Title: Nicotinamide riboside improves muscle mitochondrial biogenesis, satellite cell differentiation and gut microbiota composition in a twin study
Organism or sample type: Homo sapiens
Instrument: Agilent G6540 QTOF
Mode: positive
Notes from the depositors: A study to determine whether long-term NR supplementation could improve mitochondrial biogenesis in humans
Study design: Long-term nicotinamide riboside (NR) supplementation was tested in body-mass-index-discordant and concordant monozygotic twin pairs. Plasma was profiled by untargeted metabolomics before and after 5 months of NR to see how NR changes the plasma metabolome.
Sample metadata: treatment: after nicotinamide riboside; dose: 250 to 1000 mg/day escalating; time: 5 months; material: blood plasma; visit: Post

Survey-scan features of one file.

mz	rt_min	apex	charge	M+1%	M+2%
1004.079	3.42	1.4e3	-	-	-
861.570	3.42	1.3e3	-	-	-
882.497	3.42	1.3e3	-	-	-
817.714	3.42	1.3e3	-	-	-
636.414	3.42	1.3e3	-	-	-
903.426	3.42	9.7e2	-	-	-
863.565	3.42	9.3e2	-	-	-
987.146	3.42	9.1e2	-	-	-
985.147	3.42	8.7e2	-	-	-
989.140	3.42	8.6e2	-	-	-
284.296	3.42	8.6e2	-	-	-
966.214	3.42	8.5e2	-	-	-
945.286	3.42	8.1e2	-	-	-
821.705	3.42	7.7e2	-	-	-
340.686	3.42	7.4e2	-	-	-
1002.080	3.42	7.0e2	-	-	-
798.780	3.42	7.0e2	-	-	-
1014.066	3.42	6.9e2	-	-	-
1231.866	3.42	6.5e2	-	-	-
1229.870	3.42	6.3e2	-	-	-
706.351	3.42	6.3e2	-	-	-
865.564	3.42	6.2e2	-	-	-
947.285	3.42	6.0e2	-	-	-
962.221	3.42	5.4e2	-	-	-
312.325	3.42	5.4e2	-	-	-
1305.801	3.42	4.9e2	-	-	-
227.169	3.42	4.8e2	-	-	-
780.285	3.42	4.0e2	-	-	-
186.828	3.43	2.4e3	-	-	-
264.756	3.43	1.9e3	-	-	-
1010.072	3.43	1.6e3	-	-	-
710.347	3.43	1.1e3	-	-	-
784.280	3.43	1.1e3	-	-	-
55.990	3.43	1.1e3	-	-	-
634.420	3.43	9.7e2	-	-	-
632.419	3.43	9.6e2	-	-	-
136.112	3.43	9.5e2	-	-	-
414.618	3.43	8.8e2	-	-	-
1012.067	3.43	8.2e2	-	-	-
796.782	3.43	8.0e2	-	-	-
166.087	3.43	7.5e2	-	-	-
794.786	3.43	6.9e2	-	-	-
922.357	3.43	6.8e2	-	-	-
600.466	3.43	6.7e2	-	-	-
482.558	3.43	6.6e2	-	-	-
968.210	3.43	5.6e2	-	-	-
991.137	3.43	5.4e2	-	-	-
1167.085	3.43	5.3e2	-	-	-
490.548	3.43	4.6e2	-	-	-
150.127	3.43	4.3e2	-	-	-
242.222	3.43	3.9e2	-	-	-
338.688	3.44	2.2e3	-	-	-
334.693	3.44	2.0e3	-	-	-
560.485	3.44	1.4e3	-	-	-
484.555	3.44	1.4e3	-	-	-
634.415	3.44	1.2e3	-	-	-
190.824	3.44	1.1e3	-	-	-
558.487	3.44	1.1e3	-	-	-
189.058	3.44	1.0e3	-	-	-
562.480	3.44	1.0e3	-	-	-
708.349	3.44	1.0e3	-	-	-
964.214	3.44	9.0e2	-	-	-
439.379	3.44	7.5e2	-	-	-
564.480	3.44	6.5e2	-	-	-
712.346	3.44	5.9e2	-	-	-
638.412	3.44	5.6e2	-	-	-
91.966	3.44	5.6e2	-	-	-
158.154	3.44	4.2e2	-	-	-
941.288	3.44	4.2e2	-	-	-
410.623	3.45	2.0e3	-	-	-
488.551	3.45	1.2e3	-	-	-
408.626	3.45	8.3e2	-	-	-
782.281	3.45	7.5e2	-	-	-
486.553	3.46	1.4e3	-	-	-
71.036	3.51	8.3e2	-	-	-
276.196	3.52	1.3e3	1	26	-
466.583	3.53	4.9e2	-	-	-
173.092	3.54	2.3e3	-	-	-
225.035	3.54	1.2e3	-	-	-
243.135	3.54	8.4e2	-	-	-
710.344	3.54	6.4e2	-	-	-
364.142	3.54	5.7e2	-	-	-
620.441	3.54	5.3e2	-	-	-
283.177	3.54	5.2e2	-	-	-
692.372	3.54	5.1e2	-	-	-
227.032	3.54	5.0e2	-	-	-
266.752	3.54	4.9e2	-	-	-
1012.067	3.54	4.8e2	-	-	-
464.192	3.54	4.3e2	-	-	-
694.373	3.54	3.9e2	-	-	-
337.143	3.55	1.8e3	-	-	-
116.891	3.55	1.3e3	-	-	-
146.082	3.55	1.3e3	-	-	-
366.372	3.55	8.8e2	1	31	-
1010.070	3.55	8.2e2	-	-	-
1008.076	3.55	7.7e2	-	-	-
396.647	3.55	6.8e2	-	-	-
990.099	3.55	6.5e2	-	-	-
546.506	3.55	6.5e2	-	-	-
203.065	3.55	6.3e2	-	-	-
988.102	3.55	6.3e2	-	-	-
282.277	3.55	5.1e2	-	-	-
472.574	3.55	4.7e2	-	-	-
188.826	3.56	2.2e3	-	-	-
496.340	3.56	1.5e3	1	33	-
468.581	3.56	8.0e2	-	-	-
1004.081	3.56	7.1e2	-	-	-
269.976	3.56	6.9e2	-	-	-
520.338	3.56	6.6e2	-	-	-
206.045	3.56	6.0e2	-	-	-
544.511	3.56	6.0e2	-	-	-
996.093	3.56	5.4e2	-	-	-
594.160	3.56	5.3e2	-	-	-
275.735	3.56	4.9e2	-	-	-
128.071	3.56	4.5e2	-	-	-
784.283	3.56	3.9e2	-	-	-
782.568	3.56	3.9e2	-	-	-
412.620	3.57	1.4e3	-	-	-
470.579	3.57	9.8e2	-	-	-
283.007	3.57	8.4e2	-	-	-
522.355	3.57	8.0e2	-	-	-
322.713	3.57	7.8e2	-	-	-
318.719	3.57	7.6e2	-	-	-
1006.079	3.57	7.5e2	-	-	-
992.101	3.57	7.0e2	-	-	-
758.566	3.57	6.4e2	1	69	-
290.107	3.57	5.8e2	-	-	-
618.443	3.57	5.6e2	-	-	-
524.372	3.57	5.6e2	-	-	-
381.341	3.57	5.2e2	-	-	-
370.879	3.57	4.1e2	-	-	-
542.516	3.57	4.1e2	-	-	-
219.068	3.57	4.0e2	-	-	-
964.218	3.57	3.9e2	-	-	-
943.288	3.57	3.9e2	-	-	-
320.964	3.57	3.9e2	-	-	-
468.389	3.58	2.2e3	-	-	-
336.324	3.58	1.3e3	-	-	-
285.005	3.58	1.2e3	-	-	-
301.118	3.58	1.0e3	-	-	-
262.163	3.58	7.6e2	-	-	-
246.784	3.58	7.6e2	-	-	-
547.398	3.58	6.8e2	-	-	-
541.449	3.58	6.4e2	-	-	-
472.578	3.58	5.1e2	-	-	-
275.095	3.58	4.1e2	-	-	-
101.060	3.58	4.0e2	-	-	-
768.306	3.58	4.0e2	-	-	-
122.081	3.59	1.0e3	-	-	-
312.156	3.59	9.4e2	-	-	-
114.064	3.59	6.7e2	-	-	-
408.180	3.59	6.2e2	-	-	-
273.737	3.59	5.7e2	-	-	-
525.134	3.59	5.6e2	-	-	-
354.344	3.59	5.3e2	-	-	-
435.178	3.59	5.3e2	-	-	-
319.284	3.59	5.0e2	-	-	-
978.125	3.59	4.4e2	-	-	-
290.285	3.59	3.9e2	-	-	-
600.470	3.60	1.1e3	-	-	-
527.434	3.60	1.1e3	-	-	-
311.314	3.60	1.1e3	-	-	-
266.106	3.60	7.7e2	-	-	-
391.340	3.60	6.3e2	-	-	-
302.122	3.60	5.3e2	-	-	-
308.114	3.60	5.2e2	-	-	-
842.639	3.60	4.9e2	-	-	-
585.471	3.60	4.8e2	-	-	-
297.240	3.60	4.8e2	-	-	-
800.777	3.60	4.2e2	-	-	-
976.126	3.60	3.8e2	-	-	-
290.103	3.62	7.1e2	-	-	-
346.131	3.62	6.8e2	-	-	-
817.714	3.62	6.2e2	-	-	-
279.029	3.62	5.3e2	-	-	-
836.645	3.62	4.9e2	-	-	-
237.230	3.62	4.7e2	-	-	-
766.306	3.62	4.2e2	-	-	-
376.298	3.63	1.5e3	-	-	-
323.052	3.63	8.5e2	-	-	-
394.649	3.63	6.3e2	-	-	-
815.716	3.63	6.3e2	-	-	-
262.253	3.63	6.2e2	-	-	-
675.675	3.63	5.4e2	1	52	-
672.526	3.63	4.7e2	-	-	-
358.092	3.63	4.3e2	-	-	-
615.086	3.63	4.2e2	-	-	-
199.180	3.63	4.1e2	-	-	-
277.731	3.63	3.8e2	-	-	-
196.023	3.64	1.4e3	-	-	-
299.141	3.64	7.9e2	-	-	-
282.279	3.64	7.1e2	-	-	-
994.096	3.64	6.2e2	-	-	-
798.781	3.64	5.2e2	-	-	-
378.322	3.64	5.0e2	-	-	-
229.197	3.64	4.4e2	-	-	-
813.716	3.64	4.0e2	-	-	-
571.461	3.65	9.4e2	-	-	-
320.717	3.65	9.2e2	-	-	-
276.199	3.65	7.6e2	-	-	-
819.710	3.65	7.1e2	-	-	-
122.054	3.65	6.8e2	-	-	-
422.347	3.65	6.0e2	-	-	-
363.310	3.65	5.9e2	-	-	-
794.787	3.65	4.3e2	-	-	-
239.081	3.65	4.2e2	-	-	-
454.373	3.65	4.2e2	-	-	-
707.491	3.66	8.0e2	-	-	-
226.179	3.66	6.2e2	-	-	-
990.097	3.66	5.2e2	-	-	-
109.076	3.66	4.9e2	-	-	-
601.470	3.66	4.2e2	-	-	-
199.063	3.67	7.8e2	-	-	-
346.075	3.67	4.9e2	-	-	-
356.079	3.67	4.0e2	-	-	-
375.099	3.68	1.3e3	-	-	-
336.317	3.68	9.2e2	-	-	-
276.195	3.68	7.3e2	-	-	-
305.046	3.68	6.3e2	-	-	-
402.098	3.68	5.7e2	-	-	-
213.196	3.68	5.5e2	-	-	-
181.133	3.68	4.8e2	-	-	-
300.204	3.68	4.3e2	-	-	-
385.351	3.68	4.1e2	-	-	-
208.169	3.68	4.1e2	-	-	-
281.249	3.68	4.0e2	-	-	-
122.096	3.69	9.5e2	-	-	-
688.524	3.69	4.3e2	-	-	-
239.149	3.70	9.2e2	-	-	-
210.160	3.70	4.3e2	-	-	-
520.343	3.70	4.0e2	-	-	-
273.048	3.71	2.4e3	-	-	-
131.118	3.71	1.7e3	-	-	-
664.457	3.71	1.0e3	-	-	-
114.065	3.71	7.8e2	-	-	-
309.300	3.71	4.8e2	-	-	-
210.163	3.71	4.7e2	-	-	-
454.606	3.71	4.4e2	-	-	-
285.298	3.72	6.8e2	-	-	-
428.384	3.72	5.9e2	-	-	-
206.188	3.72	4.9e2	-	-	-
282.147	3.72	4.3e2	-	-	-
227.174	3.73	1.2e3	-	-	-
212.146	3.73	9.0e2	-	-	-
288.230	3.73	5.4e2	-	-	-
708.499	3.73	5.3e2	-	-	-
133.075	3.73	4.5e2	-	-	-
584.474	3.74	1.0e3	-	-	-
377.325	3.74	9.6e2	-	-	-
312.325	3.74	8.3e2	-	-	-
497.424	3.74	6.9e2	-	-	-
114.091	3.74	5.7e2	-	-	-
81.988	3.74	5.5e2	-	-	-
796.781	3.74	5.4e2	-	-	-
710.205	3.74	4.2e2	-	-	-
512.415	3.75	2.1e3	1	35	-
556.442	3.75	1.7e3	1	35	-
540.447	3.75	1.4e3	-	-	-
272.234	3.75	6.0e2	-	-	-
440.383	3.75	4.5e2	-	-	-
280.239	3.75	4.5e2	-	-	-
410.348	3.75	4.1e2	-	-	-
384.348	3.76	1.1e3	-	-	-
158.154	3.76	7.5e2	-	-	-
469.393	3.76	7.2e2	-	-	-
628.504	3.76	6.1e2	-	-	-
147.048	3.76	5.9e2	-	-	-
702.534	3.76	5.7e2	1	65	-
351.330	3.76	5.7e2	-	-	-
365.343	3.76	4.9e2	-	-	-
202.917	3.76	3.9e2	-	-	-
286.129	3.77	2.0e3	1	20	-
156.113	3.77	4.0e2	-	-	-
408.368	3.78	2.1e3	-	-	-
164.074	3.78	8.8e2	-	-	-
222.113	3.79	5.2e2	-	-	-
115.086	3.79	4.4e2	-	-	-
176.143	3.79	4.3e2	-	-	-
214.179	3.79	4.2e2	-	-	-
496.420	3.80	2.0e3	-	-	-
439.382	3.80	1.3e3	-	-	-
333.299	3.80	6.5e2	-	-	-
131.162	3.80	6.3e2	-	-	-
454.366	3.80	4.3e2	-	-	-
174.126	3.81	5.6e2	-	-	-
172.097	3.81	4.8e2	-	-	-
171.149	3.81	4.1e2	-	-	-
601.474	3.81	3.9e2	-	-	-
424.363	3.82	2.4e3	1	32	-
557.446	3.82	5.6e2	-	-	-
246.783	3.82	5.2e2	-	-	-
422.349	3.83	4.5e2	-	-	-
336.312	3.84	9.0e2	-	-	-
320.716	3.84	5.5e2	-	-	-
256.175	3.84	4.4e2	-	-	-
188.139	3.85	1.9e3	-	-	-
166.084	3.85	8.7e2	-	-	-
658.511	3.85	8.4e2	-	-	-
114.055	3.85	8.3e2	-	-	-
453.401	3.85	6.3e2	-	-	-
96.921	3.86	8.1e2	-	-	-
570.457	3.87	2.2e3	-	-	-
380.337	3.87	1.9e3	-	-	-
425.366	3.87	8.3e2	-	-	-
184.057	3.87	5.7e2	-	-	-
230.182	3.88	4.0e2	-	-	-
237.231	3.89	7.8e2	-	-	-
175.107	3.89	7.7e2	-	-	-
183.060	3.89	7.5e2	-	-	-
464.191	3.89	7.4e2	-	-	-
281.088	3.89	4.8e2	-	-	-
614.483	3.90	1.8e3	1	34	-
139.123	3.90	1.6e3	-	-	-
395.356	3.90	1.3e3	1	36	-
193.143	3.90	6.4e2	-	-	-
337.145	3.90	5.1e2	-	-	-
251.183	3.90	5.1e2	-	-	-
153.139	3.90	4.5e2	-	-	-
280.238	3.90	4.4e2	-	-	-
452.394	3.91	2.3e3	1	40	-
288.290	3.91	2.0e3	1	21	16
483.408	3.91	1.3e3	-	-	-
600.468	3.91	1.1e3	1	43	-
316.320	3.91	7.0e2	-	-	-
300.202	3.91	5.4e2	-	-	-
364.341	3.92	1.4e3	-	-	-
157.133	3.92	8.2e2	-	-	-
243.134	3.92	5.7e2	-	-	-
358.092	3.92	4.1e2	-	-	-
212.144	3.93	1.1e3	-	-	-
322.287	3.93	7.5e2	-	-	-
156.112	3.93	4.9e2	-	-	-
98.919	3.93	4.9e2	-	-	-
141.102	3.93	4.3e2	-	-	-
585.476	3.93	4.2e2	-	-	-
200.129	3.94	7.6e2	-	-	-
195.149	3.94	7.3e2	-	-	-
214.182	3.94	5.2e2	-	-	-
229.199	3.94	5.0e2	-	-	-
710.205	3.94	4.4e2	-	-	-
537.535	3.95	1.1e3	1	34	-
244.191	3.95	1.0e3	-	-	-
281.092	3.95	5.8e2	-	-	-
272.233	3.95	5.5e2	-	-	-
222.111	3.95	4.6e2	-	-	-
663.453	3.96	1.9e3	1	58	-
425.365	3.96	8.4e2	-	-	-
139.050	3.96	4.1e2	-	-	-
308.294	3.97	1.4e3	-	-	-
382.380	3.97	5.9e2	-	-	-
541.453	3.97	5.9e2	-	-	-
257.223	3.97	5.3e2	-	-	-
157.169	3.97	5.3e2	-	-	-
255.075	3.97	3.8e2	-	-	-
228.196	3.98	1.9e3	-	-	-
227.154	3.98	7.6e2	-	-	-
141.066	3.98	7.0e2	-	-	-
158.153	3.98	6.4e2	-	-	-
234.222	3.98	5.4e2	-	-	-
375.097	3.98	3.9e2	-	-	-
284.295	3.99	2.6e3	-	-	-
125.107	3.99	2.2e3	-	-	-
122.062	3.99	1.0e3	-	-	-
422.348	3.99	6.8e2	-	-	-
217.119	3.99	6.7e2	-	-	-
381.340	3.99	6.3e2	-	-	-
378.326	3.99	6.1e2	-	-	-
363.309	3.99	5.9e2	-	-	-
702.531	3.99	5.6e2	-	-	-
428.382	3.99	5.3e2	-	-	-
391.285	4.00	8.6e2	-	-	-
644.493	4.00	6.3e2	-	-	-
111.091	4.00	4.9e2	-	-	-
181.169	4.00	4.6e2	-	-	-
372.271	4.00	3.9e2	-	-	-
350.327	4.01	2.0e3	-	-	-
243.288	4.01	9.8e2	-	-	-
336.311	4.01	8.1e2	-	-	-
391.341	4.02	5.8e2	-	-	-
212.149	4.03	9.1e2	-	-	-
239.150	4.03	7.7e2	-	-	-
333.303	4.03	5.8e2	-	-	-
584.472	4.04	1.0e3	-	-	-
266.223	4.04	8.8e2	-	-	-
339.342	4.04	5.0e2	-	-	-
396.356	4.04	4.7e2	-	-	-
126.110	4.04	4.3e2	-	-	-
688.519	4.05	5.3e2	-	-	-
224.129	4.05	4.9e2	-	-	-
261.181	4.06	1.4e3	-	-	-
409.371	4.07	7.2e2	-	-	-
223.216	4.07	4.5e2	-	-	-
177.141	4.08	7.3e2	-	-	-
157.097	4.08	6.9e2	-	-	-
204.170	4.08	5.9e2	-	-	-
118.578	4.08	4.5e2	-	-	-
121.094	4.09	8.9e2	-	-	-
484.412	4.09	5.6e2	-	-	-
659.512	4.09	4.4e2	-	-	-
131.162	4.09	4.3e2	-	-	-
